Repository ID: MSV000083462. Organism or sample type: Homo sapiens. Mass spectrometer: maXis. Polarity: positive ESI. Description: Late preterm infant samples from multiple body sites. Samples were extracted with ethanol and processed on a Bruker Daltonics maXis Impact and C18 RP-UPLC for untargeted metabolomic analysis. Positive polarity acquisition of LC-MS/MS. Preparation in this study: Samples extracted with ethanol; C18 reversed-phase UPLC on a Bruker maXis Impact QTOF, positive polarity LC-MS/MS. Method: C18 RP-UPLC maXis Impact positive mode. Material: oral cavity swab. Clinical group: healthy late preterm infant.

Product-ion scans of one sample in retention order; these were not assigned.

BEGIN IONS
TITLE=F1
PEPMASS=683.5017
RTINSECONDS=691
117.0916 63
389.2525 73
409.2675 85
438.2880 100
447.2965 71
467.3109 80
505.3388 82
563.3759 56
621.4180 60
679.4629 64
END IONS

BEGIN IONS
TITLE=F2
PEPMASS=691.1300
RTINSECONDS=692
174.0737 5
261.1372 5
289.0980 5
365.1415 5
563.3845 6
687.1389 16
687.4761 100
687.8114 65
688.1445 34
688.4835 9
END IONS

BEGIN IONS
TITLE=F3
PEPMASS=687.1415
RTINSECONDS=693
117.0912 6
389.2516 6
438.2950 6
447.2940 7
467.3113 6
505.3349 5
563.3811 6
621.4211 6
679.4625 7
687.1407 100
END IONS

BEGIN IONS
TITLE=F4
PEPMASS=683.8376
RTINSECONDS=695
117.0921 85
389.2518 89
409.2686 81
438.2903 84
447.2928 96
467.3123 100
505.3365 92
563.3806 75
621.4211 73
679.4688 80
END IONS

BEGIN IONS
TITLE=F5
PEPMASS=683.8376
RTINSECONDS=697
117.0909 77
389.2504 87
409.2708 78
438.2896 79
447.2926 94
467.3109 83
505.3380 89
563.3762 90
621.4216 93
679.4644 100
END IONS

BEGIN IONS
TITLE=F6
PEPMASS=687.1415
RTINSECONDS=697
389.2543 6
409.2695 6
438.2881 7
447.2932 8
467.3109 6
505.3365 8
563.3773 6
621.4162 5
679.4641 6
687.1408 100
END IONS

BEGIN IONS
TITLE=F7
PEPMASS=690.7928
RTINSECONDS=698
686.8088 10
687.1415 83
687.4753 100
687.8114 65
688.1495 24
688.4705 8
END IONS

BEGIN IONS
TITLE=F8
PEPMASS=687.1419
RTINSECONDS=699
380.2490 5
389.2499 6
409.2697 8
438.2901 5
447.2935 7
505.3358 6
563.3770 6
621.4232 6
679.4618 7
687.1416 100
END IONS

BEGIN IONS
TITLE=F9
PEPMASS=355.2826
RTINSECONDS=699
105.0318 7
115.9653 7
117.9595 6
355.2838 100
END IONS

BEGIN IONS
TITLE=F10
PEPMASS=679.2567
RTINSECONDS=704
117.0933 5
337.1054 58
338.1081 11
351.2270 4
365.1378 100
366.1398 17
389.2511 5
467.3120 5
496.3378 6
505.3351 4
END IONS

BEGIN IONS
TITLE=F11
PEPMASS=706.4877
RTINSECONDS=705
273.1900 7
365.1373 94
366.1378 15
409.2645 6
438.2874 6
447.2939 12
467.3132 9
496.3268 7
505.3387 7
706.4891 100
END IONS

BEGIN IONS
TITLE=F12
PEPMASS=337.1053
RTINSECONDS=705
115.9634 3
131.0017 3
189.0029 3
335.1840 15
335.2182 6
337.1050 100
END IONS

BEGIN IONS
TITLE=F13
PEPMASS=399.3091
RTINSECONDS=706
115.9645 11
116.9674 3
117.9592 4
133.9742 3
149.9886 3
397.2919 3
399.3084 100
END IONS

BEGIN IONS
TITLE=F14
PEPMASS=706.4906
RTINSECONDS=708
365.1361 36
366.1407 8
389.2489 9
409.2678 6
438.2916 7
447.2946 7
496.3296 7
563.3765 7
621.4247 6
706.4892 100
END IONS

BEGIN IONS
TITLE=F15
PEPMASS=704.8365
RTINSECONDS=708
117.0910 26
365.1361 100
389.2524 21
409.2657 23
438.2899 25
447.2925 25
467.3120 19
505.3420 24
621.4206 21
679.4610 22
END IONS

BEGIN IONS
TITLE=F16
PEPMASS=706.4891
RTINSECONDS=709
365.1351 30
371.2420 6
389.2525 6
409.2654 7
438.2905 6
447.2931 7
505.3383 6
621.4215 6
679.4606 9
706.4889 100
END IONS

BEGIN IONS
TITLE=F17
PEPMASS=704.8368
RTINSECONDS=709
365.1366 100
380.2463 31
389.2488 29
409.2681 27
438.2880 33
467.3095 25
505.3375 26
563.3798 30
621.4160 26
679.4666 29
END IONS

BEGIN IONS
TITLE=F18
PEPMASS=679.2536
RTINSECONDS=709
337.1056 43
338.1040 9
365.1360 100
366.1393 23
END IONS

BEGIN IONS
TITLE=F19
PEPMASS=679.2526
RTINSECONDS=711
337.1056 55
338.1122 8
365.0823 4
365.1371 100
366.1396 22
END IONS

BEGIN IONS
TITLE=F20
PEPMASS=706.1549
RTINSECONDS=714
365.1381 15
380.2481 6
409.2707 7
438.2921 6
447.2964 9
467.3093 7
496.3361 5
563.3796 6
679.4606 6
706.1551 100
END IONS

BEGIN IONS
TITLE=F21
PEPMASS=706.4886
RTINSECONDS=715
365.1360 13
380.2478 5
409.2669 6
438.2894 5
447.2942 4
467.3130 6
496.3318 5
505.3332 5
679.4595 6
706.4877 100
END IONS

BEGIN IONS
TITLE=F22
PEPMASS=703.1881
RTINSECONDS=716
117.0913 79
365.1357 100
380.2448 78
409.2676 65
438.2846 69
447.2940 71
467.8139 62
496.3329 74
505.3355 72
621.4166 66
END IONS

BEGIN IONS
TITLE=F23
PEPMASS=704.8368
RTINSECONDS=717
175.1335 44
365.1346 100
380.2460 39
409.2672 65
438.2898 50
447.2928 46
467.3085 53
496.3291 43
621.4189 43
679.4662 53
END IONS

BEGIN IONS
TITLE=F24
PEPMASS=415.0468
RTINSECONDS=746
105.0333 35
149.0595 100
150.0625 8
150.9841 7
195.0099 8
212.9850 13
238.9993 13
265.0150 7
283.0248 18
284.0284 5
END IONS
